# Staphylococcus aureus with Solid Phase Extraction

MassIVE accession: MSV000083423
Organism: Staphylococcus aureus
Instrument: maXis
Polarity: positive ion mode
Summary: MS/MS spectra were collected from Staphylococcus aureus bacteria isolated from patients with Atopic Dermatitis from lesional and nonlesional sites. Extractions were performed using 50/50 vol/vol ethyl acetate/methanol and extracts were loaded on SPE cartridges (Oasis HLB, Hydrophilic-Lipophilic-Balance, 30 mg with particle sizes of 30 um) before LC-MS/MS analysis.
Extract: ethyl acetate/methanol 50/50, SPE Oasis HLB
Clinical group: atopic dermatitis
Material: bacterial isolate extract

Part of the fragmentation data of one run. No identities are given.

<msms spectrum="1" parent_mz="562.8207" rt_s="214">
<x>344.180 199.143 227.102 171.147 342.184 217.131 245.127 345.186 472.237 199.109 455.266 195.110 229.115 118.086 326.171 456.269 472.292 200.141</x>
<rel>999 352 318 315 186 175 161 156 146 144 144 139 128 121 100 75 73 72</rel>
</msms>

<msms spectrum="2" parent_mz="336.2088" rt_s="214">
<x>132.100 120.080 171.148 86.097 199.142 296.198 217.127 195.112 133.102 279.165 314.174 279.180 297.197 126.051 169.133 294.129 294.157 183.147</x>
<rel>999 654 424 349 274 233 193 165 152 136 131 129 124 120 116 113 109 107</rel>
</msms>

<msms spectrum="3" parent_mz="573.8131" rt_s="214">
<x>199.141 171.152 480.265 573.819 474.746 217.133 379.194 344.200 342.181 508.258 282.087 359.194 393.200 472.230 278.141 377.132 339.104 383.190</x>
<rel>999 789 321 304 294 240 213 205 203 188 180 180 176 171 168 168 163 163</rel>
</msms>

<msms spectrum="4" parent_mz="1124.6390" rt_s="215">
<x>1124.634 926.502 781.457 927.506 472.292 583.326 455.257 342.178 427.268 454.228 782.483 359.209 653.404 428.272 358.210 555.327 227.102 344.177</x>
<rel>999 779 461 427 396 341 321 224 210 208 204 200 197 183 160 154 132 132</rel>
</msms>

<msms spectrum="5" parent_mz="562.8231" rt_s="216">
<x>344.180 227.103 171.145 118.087 245.135 199.107 228.107 199.136 345.197 230.117 326.176 126.057 302.149 561.208 246.126 346.182 136.074 245.111</x>
<rel>999 516 495 486 360 336 306 287 284 272 220 217 189 189 183 171 156 156</rel>
</msms>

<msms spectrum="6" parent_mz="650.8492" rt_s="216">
<x>230.109 201.122 300.195 235.139 338.225 594.323 217.129 252.131 461.216 221.967 145.103 231.119 365.226 385.229 231.105 595.324 563.295 155.077</x>
<rel>999 558 324 261 212 186 180 172 154 139 136 136 131 131 129 121 111 109</rel>
</msms>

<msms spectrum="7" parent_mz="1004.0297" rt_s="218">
<x>943.989 944.987 295.189 944.885 251.105 943.757 579.713 945.964 384.844 527.294 363.008 473.163 551.117 944.844 346.215 461.212 738.461 636.993</x>
<rel>999 505 185 182 175 175 172 155 141 141 137 137 137 124 120 120 120 100</rel>
</msms>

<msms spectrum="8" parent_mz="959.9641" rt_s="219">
<x>959.965 171.064 363.013 901.987 761.351 710.372 679.299 467.944 367.157 269.069 427.272 403.127 435.020 677.966 180.078 655.971 941.503 717.280</x>
<rel>999 231 187 179 175 171 166 158 154 150 150 146 146 146 142 142 138 122</rel>
</msms>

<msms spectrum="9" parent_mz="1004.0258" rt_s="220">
<x>943.992 945.001 943.832 365.123 733.911 185.163 330.225 367.008 577.336 413.171 478.682 389.149 408.257 828.821 512.103 943.871 570.306 702.243</x>
<rel>999 238 144 141 122 120 120 118 118 115 113 108 108 101 99 94 90 90</rel>
</msms>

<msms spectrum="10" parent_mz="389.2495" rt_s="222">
<x>389.254 99.984 387.204 277.047 367.862 351.159 351.072 318.809 250.896 169.953</x>
<rel>999 151 118 93 89 83 78 76 72 39</rel>
</msms>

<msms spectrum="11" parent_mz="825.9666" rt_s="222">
<x>825.960 581.933 243.913 164.933 463.943 355.903 620.337 571.207 231.119 576.710 512.864 183.916 315.895 694.945 376.889 563.941 695.946 291.901</x>
<rel>999 350 211 176 161 154 151 148 145 145 129 123 123 123 120 120 117 113</rel>
</msms>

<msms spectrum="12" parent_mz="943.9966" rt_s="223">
<x>943.983 354.924 317.148 213.124 370.456 311.207 302.150 235.120 532.306 300.830 393.845 847.077 392.836 518.203 820.096 831.986 465.253 941.405</x>
<rel>999 115 102 93 92 89 83 73 72 63 60 58 44 44 43 43 41 41</rel>
</msms>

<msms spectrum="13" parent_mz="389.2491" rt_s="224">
<x>389.246 306.986 167.033 371.167 149.027 182.999 129.098 355.218 353.094 120.082 366.888 387.226 135.115 329.256 136.007 343.047</x>
<rel>999 120 117 117 98 95 92 87 85 83 80 78 73 73 72 57</rel>
</msms>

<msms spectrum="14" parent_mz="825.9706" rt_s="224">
<x>825.977 687.250 245.895 165.015 339.217 421.147 419.961 449.920 609.245 389.208 785.471 630.348 336.062 571.018 699.315 544.279 221.100 326.181</x>
<rel>999 254 236 208 204 197 193 186 186 183 175 172 161 161 161 154 150 147</rel>
</msms>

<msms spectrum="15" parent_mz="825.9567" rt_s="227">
<x>725.421 726.423 344.180 230.110 331.157 345.180 296.202 583.329 707.413 427.259 626.365 208.089 298.177 455.281 330.129 553.333 627.361 244.125</x>
<rel>999 789 782 489 397 279 267 219 212 198 191 164 161 161 159 159 159 157</rel>
</msms>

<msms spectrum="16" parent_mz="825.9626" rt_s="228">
<x>825.974 469.889 344.144 345.184 266.145 362.150 338.145 627.378 384.166 245.129 431.929 470.916 197.125 428.196 746.993 726.422 291.023 385.306</x>
<rel>999 240 229 210 180 180 172 172 164 150 145 145 142 142 139 136 134 134</rel>
</msms>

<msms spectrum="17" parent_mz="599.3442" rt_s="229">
<x>473.279 474.284 230.111 298.165 119.084 360.186 197.127 475.277 126.049 296.191 195.106 233.156 431.222 527.282 591.314 213.088 288.128 120.084</x>
<rel>999 307 280 266 222 210 200 185 183 175 171 161 158 158 144 141 139 132</rel>
</msms>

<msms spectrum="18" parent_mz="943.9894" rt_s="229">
<x>943.991 766.121 439.285 758.415 468.302 199.108 337.216 631.296 268.160 453.941 808.069 318.155 546.254 482.183 428.212 810.257 744.230 344.120</x>
<rel>999 156 152 147 124 120 105 105 100 100 92 87 87 83 81 81 77 75</rel>
</msms>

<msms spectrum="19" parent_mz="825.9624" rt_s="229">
<x>825.969 263.894 337.893 217.133 245.126 650.848 418.850 691.225 216.947 602.024 693.999 226.106 429.185 244.124 583.934 238.016 583.334 316.192</x>
<rel>999 173 158 124 114 114 112 112 106 102 100 91 87 85 85 83 83 79</rel>
</msms>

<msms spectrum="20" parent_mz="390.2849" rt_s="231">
<x>390.284 271.195 274.133 329.075 272.191 203.178 163.151 111.044</x>
<rel>999 220 110 108 95 89 62 33</rel>
</msms>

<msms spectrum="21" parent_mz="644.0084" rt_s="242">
<x>644.006 226.213 213.013 229.125 190.856 337.108 611.247 603.331 499.888 509.239 602.034 99.036 360.201 605.035 245.112 223.101 197.132 641.848</x>
<rel>999 248 234 227 223 188 166 159 149 149 149 145 145 124 120 117 113 92</rel>
</msms>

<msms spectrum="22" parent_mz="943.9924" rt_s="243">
<x>943.987 907.539 818.414 339.173 677.055 643.045 654.781 198.116 259.088 941.478 385.170 744.375 783.611 286.152 447.056 461.192 625.285 418.191</x>
<rel>999 136 123 117 108 104 104 100 98 98 93 93 89 87 87 83 83 79</rel>
</msms>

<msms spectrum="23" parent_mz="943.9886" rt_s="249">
<x>943.984 657.690 652.360 557.155 940.980 578.194 473.280 733.952 208.107 259.097 313.031 314.130 789.975 584.323 602.021 773.316 926.455 888.238</x>
<rel>999 122 118 109 109 107 101 101 85 85 77 77 66 63 61 55 55 39</rel>
</msms>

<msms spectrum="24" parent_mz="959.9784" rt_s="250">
<x>959.966 957.985 249.135 480.419 657.961 599.291 173.076 253.055 304.872 215.983 539.091 815.428 389.230 440.255 511.238 537.545 375.922 883.385</x>
<rel>999 236 182 175 161 131 129 124 124 105 101 101 96 96 94 89 87 87</rel>
</msms>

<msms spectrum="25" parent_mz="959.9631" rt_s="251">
<x>959.966 457.767 451.213 438.336 489.927 769.970 444.802 453.254 680.996 766.385 115.041 958.032 454.932 746.715 934.716 418.916 520.090 549.109</x>
<rel>999 326 282 272 272 257 247 242 242 242 237 228 218 218 208 203 193 193</rel>
</msms>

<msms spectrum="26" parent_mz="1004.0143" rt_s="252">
<x>943.996 945.011 803.422 945.311 678.951 754.838 418.911 511.020 723.906 117.084 205.106 674.965 744.974 943.717 249.102 943.883 790.007 657.969</x>
<rel>999 209 159 155 140 125 122 115 115 110 110 105 95 95 90 87 82 70</rel>
</msms>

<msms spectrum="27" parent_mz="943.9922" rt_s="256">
<x>943.997 96.048 185.084 257.058 732.358 515.932 545.956 685.837 249.127 443.932 583.303 573.053 573.206 789.761 679.005 698.693 597.200 306.212</x>
<rel>999 163 107 103 93 87 84 80 74 74 74 66 66 66 58 51 45 31</rel>
</msms>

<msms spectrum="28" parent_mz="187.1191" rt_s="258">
<x>174.983 84.960 124.068 155.102</x>
<rel>999 882 753 584</rel>
</msms>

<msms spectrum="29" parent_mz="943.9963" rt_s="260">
<x>943.993 205.107 245.111 120.101 202.031 850.364 405.083 839.202 255.111 333.095 470.138 816.812 810.858 925.300 225.072 940.994 463.160 786.624</x>
<rel>999 108 108 91 89 87 85 85 77 73 71 61 59 49 47 47 45 42</rel>
</msms>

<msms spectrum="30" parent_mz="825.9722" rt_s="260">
<x>825.984 337.896 447.916 229.917 268.875 353.928 580.971 505.037 585.351 526.583 693.963 581.911 457.998 319.927 303.010 355.918 440.872 397.078</x>
<rel>999 190 162 153 150 150 144 132 129 123 123 120 117 111 108 105 105 99</rel>
</msms>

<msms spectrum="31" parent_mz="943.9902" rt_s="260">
<x>943.992 417.203 575.205 565.089 340.996 271.153 684.890 173.079 733.916 601.923 657.991 763.458 377.818 896.437 842.196 835.007 883.036 476.713</x>
<rel>999 177 157 155 150 128 118 108 98 93 93 89 86 86 79 76 76 74</rel>
</msms>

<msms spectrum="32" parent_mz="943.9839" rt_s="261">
<x>943.997 381.191 226.081 435.238 842.980 391.199 313.154 860.215 839.039 449.224 379.238 324.146 592.274 463.141 734.738 510.959</x>
<rel>999 82 66 63 58 55 47 44 40 39 36 35 33 32 30 23</rel>
</msms>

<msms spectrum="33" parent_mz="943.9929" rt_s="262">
<x>944.001 904.893 941.929 125.056 661.849 319.931 885.808 389.184 767.439 322.898 825.798 942.261 304.987 870.775 223.056 435.183 598.806 367.137</x>
<rel>999 94 83 80 80 78 72 68 67 65 63 63 62 62 60 59 57 55</rel>
</msms>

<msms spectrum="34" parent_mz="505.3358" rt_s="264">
<x>505.329 306.903 429.002 389.255 464.957 172.961 425.013 229.983 467.156 360.397</x>
<rel>999 126 110 99 88 77 64 45 45 40</rel>
</msms>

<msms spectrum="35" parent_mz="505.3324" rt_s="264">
<x>505.329 321.843 461.094 465.162 384.202</x>
<rel>999 58 58 45 15</rel>
</msms>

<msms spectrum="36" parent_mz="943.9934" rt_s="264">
<x>943.996 249.102 159.069 308.871 203.090 280.845 336.920 850.757 545.939 684.033 608.751 616.965 412.907 941.103 901.998 677.993 902.081 850.566</x>
<rel>999 214 170 151 143 135 132 110 82 74 71 71 69 69 66 52 38 36</rel>
</msms>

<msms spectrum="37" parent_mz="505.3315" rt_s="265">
<x>505.337 502.259 438.142 483.149 503.102 241.053 246.780 414.798 448.061 314.204 410.994 503.042 447.218</x>
<rel>999 74 69 60 60 58 58 52 47 42 41 36 15</rel>
</msms>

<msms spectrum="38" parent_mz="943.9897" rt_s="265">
<x>943.994 614.651 776.472 488.482 357.023 285.032 695.258 325.069 299.106 459.164 852.365 371.006 646.025 199.969 903.160 199.986 865.948 670.154</x>
<rel>999 164 164 162 137 132 132 117 115 100 92 90 87 82 80 70 67 62</rel>
</msms>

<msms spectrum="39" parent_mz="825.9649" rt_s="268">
<x>825.961 822.026 159.061 447.923 521.020 155.073 252.928 245.889 355.007 820.771 319.917 469.923 695.954 268.269 292.972 136.918 348.966 523.323</x>
<rel>999 266 218 183 180 177 172 166 157 152 146 137 137 132 129 126 117 117</rel>
</msms>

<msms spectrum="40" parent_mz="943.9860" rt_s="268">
<x>129.086 259.945 441.213 543.976 658.984 455.167 411.251 799.319 430.974 481.075 902.012 217.122 355.291 548.735 523.928 940.586 728.914</x>
<rel>999 769 707 707 707 661 615 615 584 584 492 461 400 400 354 354 338</rel>
</msms>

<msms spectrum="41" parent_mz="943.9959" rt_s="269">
<x>943.992 195.040 597.373 628.385 396.206 727.591 615.288 906.932 941.463 553.912 488.875 648.232 942.224 436.898 635.842</x>
<rel>999 89 77 76 74 70 60 60 60 58 49 47 41 33 32</rel>
</msms>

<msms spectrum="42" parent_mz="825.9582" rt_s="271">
<x>825.963 275.898 336.920 823.041 782.965 823.495 230.851 99.044 727.927 534.983 382.812 411.908 254.944 356.903 294.892 405.906 726.690 451.921</x>
<rel>999 176 157 136 134 129 117 115 115 113 110 108 106 106 101 87 87 84</rel>
</msms>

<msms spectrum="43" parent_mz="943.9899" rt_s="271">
<x>943.993 397.163 514.306 737.420 459.058 300.998 217.105 565.688 565.963 285.103 902.003 437.179 934.968</x>
<rel>999 146 89 87 80 66 65 59 58 47 45 31 31</rel>
</msms>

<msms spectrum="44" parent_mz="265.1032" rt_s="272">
<x>265.105 125.137 175.125 193.086 171.126</x>
<rel>999 119 113 93 35</rel>
</msms>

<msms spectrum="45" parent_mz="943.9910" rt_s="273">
<x>943.990 135.067 490.216 396.955 576.926 622.897 400.820 698.819 603.040 829.111 880.875 818.463 847.048</x>
<rel>999 129 68 66 64 64 63 61 58 56 56 49 46</rel>
</msms>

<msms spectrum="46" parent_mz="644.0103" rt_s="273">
<x>644.016 557.265 564.748 586.205 618.901 603.176 637.269 588.216 622.034 490.786 410.863</x>
<rel>999 151 127 96 90 81 75 70 70 67 55</rel>
</msms>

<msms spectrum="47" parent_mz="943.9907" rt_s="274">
<x>944.001 686.738 544.077 809.981 756.953 219.082 513.059 155.069 849.874 644.020 404.764 382.039 865.830</x>
<rel>999 129 78 70 65 62 55 47 47 41 31 29 28</rel>
</msms>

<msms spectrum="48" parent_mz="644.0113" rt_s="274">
<x>644.009 471.879 252.128 505.894 462.885 327.235 512.010 612.980 626.454 625.200 294.185 389.040 578.673 502.800 543.221 531.062 583.279 608.147</x>
<rel>999 186 170 154 146 141 141 120 117 112 109 101 96 93 88 82 74 74</rel>
</msms>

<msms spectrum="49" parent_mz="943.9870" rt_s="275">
<x>943.996 440.349 519.262 587.205 645.976 845.111 757.848 277.010 564.717 644.032 374.949 738.923 677.987 432.816 922.148 381.182 686.830</x>
<rel>999 122 115 97 86 80 70 68 60 60 52 52 41 33 23 21 21</rel>
</msms>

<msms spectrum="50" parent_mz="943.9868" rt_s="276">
<x>943.991 275.094 674.171 378.783 497.987 867.012 460.727 160.921 274.819 345.818 569.016 575.942 940.893 941.378 486.864 504.242 333.970</x>
<rel>999 95 72 67 56 47 40 38 38 38 37 37 37 32 21 21 19</rel>
</msms>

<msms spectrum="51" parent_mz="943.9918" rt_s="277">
<x>943.992 366.925 215.112 205.096 410.079 406.945 275.125 280.859 439.345 650.564 942.153 523.415 941.460</x>
<rel>999 93 71 66 66 57 55 55 54 45 42 32 25</rel>
</msms>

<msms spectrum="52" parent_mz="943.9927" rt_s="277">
<x>943.998 555.315 624.924 156.071 372.040 403.140 356.834 831.312 597.642 645.196 561.966 712.933 790.962 418.665 798.835 420.277</x>
<rel>999 125 90 89 77 71 70 57 54 54 47 45 45 30 28 21</rel>
</msms>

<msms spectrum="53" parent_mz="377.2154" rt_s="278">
<x>377.221 332.223 339.025 209.076 318.801 355.178 354.810</x>
<rel>999 102 75 66 62 39 27</rel>
</msms>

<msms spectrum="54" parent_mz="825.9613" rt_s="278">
<x>825.956 693.946 449.897 648.786 427.173 245.874 339.894 780.124 263.911 308.173 540.945 264.897 285.909 549.019 399.942 822.026 781.854 762.943</x>
<rel>999 218 154 128 126 112 110 99 96 96 87 80 73 69 44 44 32 25</rel>
</msms>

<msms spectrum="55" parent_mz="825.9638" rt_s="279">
<x>825.967 238.850 683.401 516.955 618.969 195.006 264.881 357.905 441.317 388.909 713.961 269.104 693.977 263.911 705.415 407.100 561.932 524.790</x>
<rel>999 241 234 230 204 197 189 182 182 175 175 171 171 167 156 152 149 141</rel>
</msms>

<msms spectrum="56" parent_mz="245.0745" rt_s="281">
<x>245.073 204.025 223.080 196.992 204.909 193.002 205.049 140.935</x>
<rel>999 235 197 164 104 88 55 33</rel>
</msms>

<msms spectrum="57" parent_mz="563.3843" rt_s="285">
<x>530.026 309.200 338.912 411.007 180.099 535.347 418.804 377.221 369.007 561.319 518.985 222.879 523.209</x>
<rel>999 661 633 619 605 605 507 478 464 450 436 380 239</rel>
</msms>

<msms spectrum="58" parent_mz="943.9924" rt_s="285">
<x>943.985 155.074 331.152 431.115 940.262 755.240 897.441 143.072 240.909 845.353 549.222 601.998 644.765 621.733 341.196 789.973 859.750 873.980</x>
<rel>999 165 136 97 93 83 78 74 70 66 62 62 56 41 39 39 37 35</rel>
</msms>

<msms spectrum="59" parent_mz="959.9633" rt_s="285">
<x>959.965 790.045 194.952 584.340 662.144 243.022 426.941 480.661 677.956 901.997 638.718 896.398 447.165 682.928 378.866 790.988 493.782 806.992</x>
<rel>999 226 222 203 203 199 176 160 156 152 140 140 133 133 125 125 105 105</rel>
</msms>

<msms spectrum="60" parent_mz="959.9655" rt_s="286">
<x>959.961 958.018 165.084 834.982 545.958 409.898 452.848 414.868 711.971 213.119 786.150 814.009 409.103 702.994 695.676 772.248 884.784</x>
<rel>999 225 192 186 145 121 118 115 109 100 100 100 98 83 68 68 38</rel>
</msms>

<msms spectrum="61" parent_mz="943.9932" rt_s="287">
<x>943.990 75.046 229.076 181.084 207.058 908.926 847.766 910.070 843.883 603.724 339.071</x>
<rel>999 141 125 107 84 73 61 55 43 39 37</rel>
</msms>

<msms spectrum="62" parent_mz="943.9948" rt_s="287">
<x>943.983 191.088 729.009 349.000 780.141 465.220 650.015 830.900 886.095 373.160 614.599 365.351</x>
<rel>999 155 152 136 133 121 121 96 81 74 71 34</rel>
</msms>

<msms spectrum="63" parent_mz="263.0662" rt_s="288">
<x>263.068 228.228</x>
<rel>999 120</rel>
</msms>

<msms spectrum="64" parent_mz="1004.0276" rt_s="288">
<x>943.998 945.003 191.094 244.091 938.400 317.053 943.914 929.964 390.881 943.891 344.738 221.115 475.169 946.025</x>
<rel>999 152 119 110 104 90 80 68 65 65 63 49 49 49</rel>
</msms>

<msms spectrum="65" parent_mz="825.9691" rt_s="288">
<x>825.975 469.930 245.836 266.860 284.889 467.930 299.929 823.447 472.918 453.960 821.959 294.944 694.990 245.871 685.023 695.915 243.896 346.022</x>
<rel>999 320 228 189 185 185 181 174 170 166 166 162 158 143 143 139 135 135</rel>
</msms>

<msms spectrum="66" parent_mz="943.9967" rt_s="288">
<x>943.997 832.950 647.814 480.466 631.668 689.408 417.178 120.993 901.009 790.022 574.009 748.619 922.005 306.865 725.350 762.989</x>
<rel>999 135 113 106 95 95 93 80 71 69 66 64 64 62 57 40</rel>
</msms>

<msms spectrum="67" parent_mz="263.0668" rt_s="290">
<x>204.033 195.972 197.007 245.084 107.065</x>
<rel>999 901 884 720 213</rel>
</msms>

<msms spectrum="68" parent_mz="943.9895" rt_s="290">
<x>944.001 425.194 296.164 680.696 306.864 868.975 265.148 839.916 415.134 742.916 677.990 866.998</x>
<rel>999 137 129 109 100 100 93 93 86 84 77 58</rel>
</msms>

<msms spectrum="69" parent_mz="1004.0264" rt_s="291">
<x>943.990 944.985 107.964 944.924 306.858 837.400 946.470 636.120 285.163 624.662 298.120 723.946 960.802 941.261 944.062 686.604 720.934 801.345</x>
<rel>999 187 154 142 134 125 85 82 80 78 76 76 71 69 62 56 56 53</rel>
</msms>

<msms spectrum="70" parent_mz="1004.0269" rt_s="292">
<x>943.990 944.996 175.108 268.847 217.106 243.149 657.966 377.881 500.971 414.212 957.059 533.048 651.728 239.124 1001.983 626.842 869.917 984.991</x>
<rel>999 168 165 147 134 126 108 103 103 95 95 93 90 88 70 52 44 44</rel>
</msms>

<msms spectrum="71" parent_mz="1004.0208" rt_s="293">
<x>943.992 945.014 946.006 902.237 231.121 175.028 373.163 948.664 644.077 886.865 190.128 229.158 286.144 458.133 677.998 249.136 409.130 944.940</x>
<rel>999 140 118 74 68 61 60 60 59 59 53 53 52 52 52 51 50 48</rel>
</msms>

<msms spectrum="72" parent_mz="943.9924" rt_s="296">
<x>943.990 222.881 860.773 764.879 343.832 898.888 906.040 583.843 774.951 941.546 440.362 540.710 921.968 912.984 453.203 896.957 773.392</x>
<rel>999 145 115 113 108 98 98 91 87 87 82 80 75 73 70 61 28</rel>
</msms>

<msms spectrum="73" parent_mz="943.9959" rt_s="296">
<x>944.002 605.526 303.239 282.880 511.977 888.427 680.943 663.004 475.034 834.059 907.060 487.193</x>
<rel>999 165 146 133 130 119 100 89 76 54 51 38</rel>
</msms>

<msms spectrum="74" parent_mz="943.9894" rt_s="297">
<x>943.990 324.129 171.062 904.409 376.725 272.018 709.996 318.756 394.882 565.955 877.951 841.028 217.755 399.176</x>
<rel>999 125 106 90 87 84 75 64 54 47 37 33 31 20</rel>
</msms>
